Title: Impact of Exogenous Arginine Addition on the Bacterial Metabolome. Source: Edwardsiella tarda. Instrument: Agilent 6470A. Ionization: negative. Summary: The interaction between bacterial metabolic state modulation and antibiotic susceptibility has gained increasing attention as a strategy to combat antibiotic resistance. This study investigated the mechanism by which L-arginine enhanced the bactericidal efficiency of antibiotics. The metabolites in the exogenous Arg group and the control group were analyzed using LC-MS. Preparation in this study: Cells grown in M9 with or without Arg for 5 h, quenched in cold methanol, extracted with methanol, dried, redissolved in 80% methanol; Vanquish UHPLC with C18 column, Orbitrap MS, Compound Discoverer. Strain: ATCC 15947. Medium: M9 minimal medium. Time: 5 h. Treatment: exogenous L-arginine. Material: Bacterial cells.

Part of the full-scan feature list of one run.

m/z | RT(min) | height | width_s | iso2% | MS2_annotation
351.882 | 0.19 | 5.7e6 | 8 | - |
250.858 | 0.23 | 4.4e6 | 8 | - |
207.931 | 0.24 | 2.5e7 | 8 | - |
221.947 | 0.25 | 4.2e7 | 6 | 1 |
235.926 | 0.25 | 1.5e7 | 7 | - |
338.874 | 0.25 | 8.7e6 | 7 | - |
352.853 | 0.25 | 7.6e6 | 7 | - |
112.984 | 0.25 | 7.3e6 | 4 | - |
142.026 | 0.35 | 6.6e6 | 17 | - |
116.010 | 0.36 | 4.3e6 | 17 | - |
112.987 | 0.39 | 5.4e6 | 17 | - |
157.013 | 0.41 | 8.4e6 | 17 | - | C6H5O5-
114.018 | 0.41 | 5.4e6 | 18 | - |
338.858 | 0.56 | 2.0e7 | 3 | - |
484.788 | 0.56 | 1.3e7 | 2 | 33 |
481.791 | 0.56 | 1.3e7 | 1 | - |
189.931 | 0.56 | 9.5e6 | 10 | - |
386.841 | 0.56 | 1.0e7 | 7 | 12 |
340.853 | 0.56 | 6.5e6 | 4 | 19 |
307.856 | 0.56 | 2.6e7 | 6 | - |
498.783 | 0.56 | 9.3e6 | 2 | 13 |
352.853 | 0.56 | 9.2e6 | 5 | - |
123.945 | 0.57 | 1.1e7 | 15 | - |
404.845 | 0.57 | 4.5e6 | 10 | - |
298.835 | 0.57 | 4.4e6 | 9 | - |
231.931 | 0.57 | 1.0e7 | 34 | - |
326.830 | 0.58 | 1.0e7 | 10 | - |
258.916 | 0.65 | 8.1e6 | 22 | - |
180.899 | 0.67 | 1.4e7 | 21 | 31 |
136.909 | 0.67 | 4.4e6 | 20 | - |
134.864 | 0.88 | 1.8e7 | 26 | - |
192.928 | 1.01 | 7.0e6 | 45 | - |
320.886 | 1.12 | 2.1e7 | 6 | 33 |
365.883 | 1.12 | 1.1e7 | 6 | - |
174.955 | 1.13 | 1.7e8 | 5 | 1 |
304.914 | 1.13 | 6.1e7 | 4 | 2 |
434.871 | 1.13 | 1.7e7 | 3 | 4 |
146.960 | 1.13 | 1.1e7 | 5 | - |
288.936 | 1.13 | 9.8e6 | 4 | 14 |
158.978 | 1.13 | 9.4e6 | 5 | 23 |
